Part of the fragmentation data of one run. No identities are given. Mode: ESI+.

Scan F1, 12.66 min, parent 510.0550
510.0573|26 470.0421|58 469.0459|20 468.0428|100 426.0248|8 414.1429|31 370.9241|8 368.9243|26 330.9001|10 328.9045|20

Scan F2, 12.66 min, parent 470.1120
470.1128|100 428.1008|3 172.1236|1 145.1063|1 135.1230|1 119.0927|2 116.0594|1 95.0915|1 95.0828|1 89.0830|1

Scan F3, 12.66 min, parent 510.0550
510.0551|21 470.0414|42 469.0425|21 468.0418|100 426.0312|10 414.1395|27 370.9180|11 368.9212|26 330.9016|10 328.9025|21

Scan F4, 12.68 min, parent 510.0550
510.0560|21 471.0359|10 470.0399|53 469.0455|16 468.0435|100 414.1431|24 370.9165|8 368.9213|21 330.9019|8 328.9043|12

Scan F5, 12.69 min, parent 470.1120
470.1136|100 172.1235|1 171.1227|1 157.1047|1 145.1060|1 133.1035|1 119.0909|2 116.0593|1 95.0919|2 73.0504|1

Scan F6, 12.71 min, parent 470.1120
470.1155|100 428.1058|2 326.9774|2 172.1189|4 149.1371|1 119.0921|1 117.0493|2 116.0595|2 111.0824|2 88.0817|2

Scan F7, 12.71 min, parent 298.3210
281.0617|70 267.0236|22 265.0285|62 250.9893|52 249.9957|34 248.9967|100 203.0083|21 193.0114|18 191.0070|19 73.0502|20

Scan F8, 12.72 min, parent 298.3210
281.0631|32 266.0289|35 265.0290|73 250.9925|54 250.0002|38 248.9961|100 207.0412|28 205.0257|34 192.9811|41 191.0087|36

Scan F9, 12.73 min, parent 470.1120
470.1141|100 388.0928|2 172.1229|2 119.0871|3 116.0624|2 109.1062|2 105.0743|2 95.0924|2 81.0742|2 73.0505|3

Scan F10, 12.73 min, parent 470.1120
470.1149|100 326.9737|5 289.9880|2 226.0491|2 183.1158|1 172.1197|6 159.1242|2 149.1394|3 119.0928|3 109.1061|2

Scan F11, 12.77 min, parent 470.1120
470.1150|100 463.0552|3 326.9757|5 157.1036|5 145.1072|5 133.1082|2 119.0908|7 116.0581|3 107.0870|2 105.0725|2

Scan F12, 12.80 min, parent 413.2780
327.9782|45 326.9704|100 302.1502|11 301.1529|41 190.0310|20 189.0229|89 172.1235|17 171.0125|34 116.0581|35 88.0243|37
